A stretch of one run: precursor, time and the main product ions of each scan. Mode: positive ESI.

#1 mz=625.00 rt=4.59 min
>20% | 112.112, 149.024, 163.123, 228.066, 263.212, 273.168, 296.148, 421.111
<20% | 150.021, 197.042, 207.066, 229.067, 449.309, 465.267

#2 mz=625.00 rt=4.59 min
>20% | 112.112, 149.023, 163.123, 228.066, 263.212, 296.147
<20% | 150.020, 197.042, 207.065, 229.069, 273.167, 310.144, 421.110, 465.267

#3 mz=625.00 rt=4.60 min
>20% | 112.112, 149.024, 163.123, 200.071, 228.066, 263.212, 296.147
<20% | 181.133, 197.043, 207.065, 214.087, 229.069, 421.111, 465.266

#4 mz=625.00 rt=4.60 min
>20% | 112.112, 149.024, 163.123, 197.043, 200.071, 207.066, 214.087, 228.066, 263.212, 296.147, 421.111, 465.267
<20% | 116.035, 123.091

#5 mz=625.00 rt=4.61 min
>20% | 112.113, 116.035, 149.024, 156.081, 163.123, 200.071, 207.066, 214.087, 228.066, 263.212, 296.147, 305.100, 421.111, 465.267

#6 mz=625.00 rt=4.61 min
>20% | 112.112, 149.024, 156.081, 200.071, 207.066, 214.087, 296.148, 305.100, 421.111, 465.267
<20% | 116.035, 123.091, 228.066, 479.246

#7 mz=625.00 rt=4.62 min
>20% | 112.112, 123.091, 149.024, 156.081, 200.071, 296.147, 305.100, 465.267
<20% | 201.074, 207.066, 214.087, 335.111, 421.111, 479.245

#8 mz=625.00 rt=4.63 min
>20% | 112.112, 149.024, 156.081, 200.071, 305.100, 465.267
<20% | 123.091, 172.077, 201.074, 207.066, 296.147, 335.110, 421.111, 479.246

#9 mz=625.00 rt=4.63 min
>20% | 112.112, 149.024, 200.071, 305.100
<20% | 123.091, 154.065, 156.081, 172.076, 201.074, 207.066, 296.147, 335.111, 465.267, 479.246

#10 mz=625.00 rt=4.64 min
>20% | 112.112, 149.024, 200.071, 305.100
<20% | 121.029, 123.091, 154.065, 156.081, 172.076, 201.074, 207.065, 296.147, 465.267, 479.246

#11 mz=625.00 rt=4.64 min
>20% | 112.112, 149.024, 200.071, 305.100, 465.267
<20% | 121.029, 154.066, 156.081, 172.076, 201.074, 207.066, 282.149, 421.111, 479.246

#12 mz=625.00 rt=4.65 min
>20% | 112.112, 149.023, 200.071, 305.100, 465.266
<20% | 121.029, 154.065, 156.081, 172.076, 201.074, 207.065, 282.149, 421.110, 479.245

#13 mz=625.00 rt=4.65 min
>20% | 149.024, 200.071, 305.100, 465.267
<20% | 112.112, 121.028, 150.026, 154.065, 156.081, 201.074, 207.066, 282.149, 306.104, 421.111

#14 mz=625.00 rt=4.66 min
>20% | 149.024, 200.071, 305.100
<20% | 112.112, 121.029, 150.026, 154.065, 156.081, 201.074, 207.066, 282.149, 306.103, 421.110, 465.266

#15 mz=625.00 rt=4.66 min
>20% | 149.024, 200.071, 305.100
<20% | 112.112, 121.029, 150.027, 154.066, 156.081, 201.074, 207.066, 282.149, 306.103, 421.111, 465.266

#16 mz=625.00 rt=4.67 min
>20% | 149.024, 200.071, 305.100
<20% | 112.112, 121.029, 150.027, 154.066, 156.081, 201.074, 207.065, 282.149, 306.103, 421.111, 465.267

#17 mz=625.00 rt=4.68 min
>20% | 149.024, 200.071, 305.100, 465.267
<20% | 112.112, 121.029, 133.086, 150.027, 156.081, 177.107, 201.073, 207.065, 282.150, 479.246

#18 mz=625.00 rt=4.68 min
>20% | 149.024, 200.071, 207.066, 305.100, 465.267
<20% | 112.112, 121.029, 133.086, 156.081, 177.105, 201.074, 282.149, 306.104, 479.246

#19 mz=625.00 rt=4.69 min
>20% | 149.024, 200.071, 207.066, 305.100, 465.267
<20% | 112.112, 121.029, 150.027, 156.081, 177.104, 247.058, 306.104, 351.228, 479.246

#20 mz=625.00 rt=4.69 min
>20% | 112.112, 149.024, 156.081, 177.103, 200.071, 207.066, 305.100, 465.267
<20% | 121.029, 150.027, 247.058, 306.104, 351.228, 479.246

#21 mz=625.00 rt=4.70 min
>20% | 112.112, 149.024, 156.081, 177.103, 200.071, 207.066, 305.100, 465.267
<20% | 121.029, 150.027, 247.058, 306.104, 351.228, 479.246

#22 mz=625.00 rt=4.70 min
>20% | 149.024, 156.081, 177.102, 200.071, 207.066, 305.100, 465.266
<20% | 112.112, 121.029, 247.058, 306.104, 351.228, 469.277, 479.246

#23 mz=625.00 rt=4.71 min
>20% | 149.024, 177.103, 200.071, 305.100, 465.266
<20% | 112.112, 121.029, 150.027, 156.081, 201.074, 207.065, 247.058, 351.228, 469.276

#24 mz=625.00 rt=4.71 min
>20% | 149.024, 177.102, 200.071, 305.100
<20% | 112.112, 121.028, 156.081, 201.074, 207.065, 247.058, 335.233, 351.227, 465.267, 469.276

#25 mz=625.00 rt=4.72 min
>20% | 149.024, 156.081, 177.103, 200.071, 305.100
<20% | 95.024, 112.113, 121.029, 195.113, 201.074, 207.066, 247.058, 335.233, 465.267

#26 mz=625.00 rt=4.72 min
>20% | 149.024, 156.081, 177.103, 200.071, 305.100
<20% | 95.024, 112.112, 121.029, 195.113, 201.074, 207.066, 247.058, 335.233, 553.283

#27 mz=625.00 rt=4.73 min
>20% | 149.024, 156.081, 200.071, 305.100
<20% | 112.113, 121.029, 154.065, 177.103, 201.074, 207.066, 247.058, 335.233, 453.173, 553.283

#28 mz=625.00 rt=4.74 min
>20% | 149.023, 156.081, 200.071, 305.100
<20% | 112.112, 121.029, 154.065, 177.103, 201.075, 207.065, 247.058, 335.233, 453.173, 553.283

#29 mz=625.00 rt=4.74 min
>20% | 149.024, 156.081, 200.071, 305.100
<20% | 112.112, 128.062, 154.065, 172.076, 201.075, 207.066, 247.058, 335.233, 453.173, 553.284

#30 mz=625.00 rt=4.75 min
>20% | 149.024, 156.081, 200.071
<20% | 112.112, 128.062, 154.065, 172.076, 201.074, 207.066, 305.100, 335.233, 453.173

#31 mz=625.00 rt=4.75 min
>20% | 200.070
<20% | 112.112, 128.062, 149.024, 154.065, 156.081, 172.076, 201.074, 207.066, 305.100, 335.233, 453.174

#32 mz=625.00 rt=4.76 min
>20% | 200.071
<20% | 112.113, 149.024, 154.066, 156.081, 172.076, 201.074, 305.100, 335.233, 453.174

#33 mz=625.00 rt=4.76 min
>20% | 200.071
<20% | 112.112, 149.024, 154.065, 156.081, 201.075, 207.066, 305.100, 335.233, 453.173

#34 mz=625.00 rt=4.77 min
>20% | 149.024, 200.071, 453.173
<20% | 112.112, 154.066, 156.081, 200.214, 201.074, 207.066, 305.100, 335.233, 365.192, 454.177, 509.292

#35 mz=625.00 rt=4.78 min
>20% | 149.023, 200.071, 453.173
<20% | 112.112, 154.066, 156.081, 201.074, 207.066, 305.100, 309.217, 335.233, 365.192, 454.177, 509.292

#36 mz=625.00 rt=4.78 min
>20% | 112.113, 149.024, 200.071, 207.066, 305.101, 309.217, 453.174, 509.294
<20% | 154.066, 156.081, 201.075, 335.234, 365.193, 523.273

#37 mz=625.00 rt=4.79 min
>20% | 112.112, 149.024, 200.071, 207.066, 209.201, 305.101, 309.218, 365.193, 421.111, 453.174, 509.293, 523.272, 525.285, 562.393

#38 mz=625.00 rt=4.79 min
>20% | 112.113, 149.023, 200.071, 207.065, 209.202, 305.101, 309.217, 365.193, 421.111, 475.158, 509.293, 523.272, 525.285, 562.394

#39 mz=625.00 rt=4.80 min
>20% | 112.112, 127.123, 149.023, 207.066, 209.202, 305.100, 309.218, 362.191, 365.193, 421.111, 509.293, 523.271, 525.286, 562.393

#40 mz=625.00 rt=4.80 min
>20% | 112.113, 127.124, 149.024, 207.066, 209.202, 305.100, 309.218, 362.192, 365.194, 421.111, 509.293, 523.272, 525.286, 562.394

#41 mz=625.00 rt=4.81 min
>20% | 112.112, 127.123, 149.024, 207.066, 209.202, 305.100, 309.217, 362.191, 365.193, 509.293, 523.272, 562.395
<20% | 133.087, 525.286

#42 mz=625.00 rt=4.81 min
>20% | 112.112, 127.123, 149.024, 207.066, 209.202, 305.100, 309.217, 365.193, 509.293
<20% | 128.064, 210.205, 393.153, 523.272, 562.393

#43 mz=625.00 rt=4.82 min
>20% | 112.112, 127.123, 149.024, 209.202, 305.101, 365.193, 509.293
<20% | 207.066, 210.205, 214.087, 309.217, 393.154, 523.272, 562.394

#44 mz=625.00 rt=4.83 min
>20% | 127.123, 149.024, 209.202, 305.100, 509.293
<20% | 112.113, 128.065, 207.066, 210.205, 214.087, 365.194, 393.154, 523.273, 562.394

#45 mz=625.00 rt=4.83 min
>20% | 127.123, 149.024, 209.202, 305.100, 509.293
<20% | 112.112, 207.066, 210.205, 214.087, 293.223, 365.193, 510.296, 523.271, 539.175

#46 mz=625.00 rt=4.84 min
>20% | 127.123, 149.024, 209.202, 305.100, 509.293
<20% | 112.112, 207.066, 210.205, 214.087, 247.059, 293.223, 365.193, 510.297, 523.271

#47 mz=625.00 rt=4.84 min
>20% | 127.123, 149.024, 209.202, 293.223, 305.100, 365.193, 509.293
<20% | 112.112, 121.029, 207.065, 210.205, 214.087, 510.296, 523.272

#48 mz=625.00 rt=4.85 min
>20% | 127.123, 149.024, 209.202, 214.087, 293.223, 305.100, 365.193, 509.293
<20% | 112.112, 151.123, 207.066, 210.204, 233.202, 523.272

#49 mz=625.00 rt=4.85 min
>20% | 112.112, 127.123, 149.024, 151.123, 207.065, 209.202, 214.087, 233.202, 293.223, 305.100, 365.193, 509.293, 523.272
<20% | 69.045

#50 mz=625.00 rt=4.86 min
>20% | 69.045, 149.024, 151.123, 209.201, 214.087, 233.202, 293.223, 365.193, 509.293
<20% | 112.112, 127.123, 207.066, 234.205, 523.271

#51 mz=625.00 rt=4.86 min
>20% | 69.045, 151.123, 233.203, 234.205, 293.223
<20% | 112.112, 149.023, 152.126, 207.066, 209.202, 214.087, 365.193, 509.293, 523.272

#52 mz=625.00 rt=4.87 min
>20% | 69.045, 151.123, 233.201
<20% | 112.112, 129.067, 149.024, 152.125, 207.066, 209.202, 234.205, 293.223, 365.194, 509.293, 523.273

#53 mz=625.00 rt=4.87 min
>20% | 69.045, 151.123, 233.202
<20% | 152.126, 207.066, 234.205, 293.223, 365.194, 509.293

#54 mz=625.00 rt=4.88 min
>20% | 151.123, 233.202
<20% | 69.046, 152.127, 234.205, 293.223, 365.194

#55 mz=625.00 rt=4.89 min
>20% | 151.123, 233.202
<20% | 69.046, 152.126, 207.066, 234.204, 365.193

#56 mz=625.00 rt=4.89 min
>20% | 151.123, 233.202
<20% | 69.046, 149.024, 152.126, 207.065, 234.204

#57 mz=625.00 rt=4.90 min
>20% | 151.124, 233.202
<20% | 69.046, 149.024, 152.127, 207.066, 234.205

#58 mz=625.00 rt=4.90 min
>20% | 151.123, 233.202
<20% | 69.046, 149.024, 152.126, 207.066, 234.205

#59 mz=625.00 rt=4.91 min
>20% | 151.123, 233.202
<20% | 69.046, 149.024, 152.125, 207.066, 234.205

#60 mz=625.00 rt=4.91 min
>20% | 69.045, 151.124, 233.202
<20% | 149.024, 152.127, 207.066, 234.204

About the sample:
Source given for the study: cover crops
Method: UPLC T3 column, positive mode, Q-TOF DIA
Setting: hydroponic
Material: root exudate
Dataset: CoverCrop RootExudates LCMS/MS DIA
Keywords: cover crops, root exudates
